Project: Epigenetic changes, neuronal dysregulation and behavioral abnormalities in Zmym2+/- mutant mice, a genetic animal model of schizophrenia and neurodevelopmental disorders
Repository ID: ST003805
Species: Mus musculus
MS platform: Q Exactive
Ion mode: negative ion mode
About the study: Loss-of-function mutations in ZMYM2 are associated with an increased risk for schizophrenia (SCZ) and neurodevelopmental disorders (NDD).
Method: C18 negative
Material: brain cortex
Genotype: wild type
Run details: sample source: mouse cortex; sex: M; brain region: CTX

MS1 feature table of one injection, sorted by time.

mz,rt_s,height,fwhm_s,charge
134.000,1049,2.1e6,2,-
132.900,1049,2.0e6,13,-
137.892,1049,1.4e6,3,-
150.991,1049,1.3e6,1,-
149.988,1049,8.8e5,8,-
99.926,1049,2.6e5,12,-
134.889,1049,2.5e5,5,-
134.890,1049,2.3e5,4,-
83.025,1049,6.6e5,2,-
213.078,1049,3.9e5,5,-
134.000,1049,1.9e6,4,-
131.036,1049,1.8e6,1,-
146.011,1049,1.3e6,5,-
145.052,1049,1.1e6,1,-
149.989,1049,7.9e5,9,-
90.009,1049,7.8e5,1,-
130.041,1049,5.7e5,1,-
133.052,1049,5.4e5,1,-
157.052,1049,4.9e5,1,-
172.062,1049,4.2e5,1,-
120.057,1049,4.1e5,1,-
116.025,1049,3.7e5,2,-
145.052,1051,1.2e6,1,-
130.041,1051,7.1e5,1,-
133.052,1051,5.7e5,1,1
90.009,1051,5.1e5,1,-
118.041,1051,4.6e5,1,-
132.057,1051,3.8e5,1,-
92.025,1051,3.6e5,2,-
150.012,1051,3.6e5,1,-
147.068,1051,3.2e5,1,-
186.078,1051,2.8e5,1,-
159.067,1051,2.5e5,2,-
149.978,1051,2.4e5,2,-
91.030,1051,2.4e5,3,-
131.036,1051,1.9e6,1,1
134.000,1051,1.9e6,2,-
150.991,1051,1.1e6,5,-
83.025,1051,6.9e5,1,-
149.988,1051,6.2e5,7,-
172.063,1051,5.6e5,1,-
157.052,1051,5.5e5,1,-
120.057,1051,4.5e5,1,-
171.067,1051,2.9e5,2,-
213.089,1051,3.6e5,2,-
131.036,1052,1.0e6,1,-
107.036,1052,8.6e5,1,-
145.052,1052,5.7e5,1,-
90.009,1052,4.8e5,1,-
133.052,1052,2.7e5,1,-
118.041,1052,2.3e5,1,-
116.025,1052,2.2e5,1,-
134.000,1053,1.6e6,1,-
256.236,1053,3.9e5,9,-
146.011,1054,8.0e5,2,-
135.895,1055,2.0e6,1,-
117.929,1055,4.8e5,2,-
311.295,1056,8.3e5,6,1
149.988,1056,6.4e5,4,-
117.929,1056,6.3e5,5,-
213.078,1056,4.6e5,2,-
131.036,1056,3.6e5,2,-
145.052,1056,2.4e5,2,-
146.011,1057,1.0e6,2,-
150.013,1057,2.4e5,2,-
131.036,1057,5.9e5,3,-
134.000,1058,1.7e6,4,-
146.011,1060,1.3e6,4,-
150.991,1060,1.2e6,6,-
83.025,1060,7.9e5,2,-
337.311,1060,7.3e5,5,1
149.988,1060,7.2e5,8,-
133.052,1060,3.6e5,2,-
107.036,1060,2.0e6,1,-
145.052,1060,1.0e6,1,-
130.041,1060,4.7e5,1,-
90.010,1060,4.3e5,1,-
157.052,1060,3.5e5,1,-
116.025,1060,3.5e5,1,-
172.063,1060,3.3e5,1,-
118.041,1060,3.1e5,1,-
120.057,1060,2.5e5,2,-
149.976,1060,2.4e5,2,-
135.895,1061,2.0e6,3,-
150.991,1061,7.9e5,1,-
131.036,1062,1.2e6,1,-
107.036,1062,1.1e6,1,-
146.011,1062,9.2e5,4,-
150.991,1062,9.0e5,4,-
137.892,1062,7.1e5,1,-
130.041,1062,4.8e5,1,-
145.052,1062,4.4e5,1,-
157.052,1062,3.4e5,1,-
133.052,1062,3.3e5,1,-
172.063,1062,3.1e5,1,-
120.057,1062,2.7e5,1,-
107.036,1064,1.1e6,1,-
131.036,1064,6.2e5,2,-
107.044,1064,3.9e5,1,-
145.052,1064,3.5e5,1,-
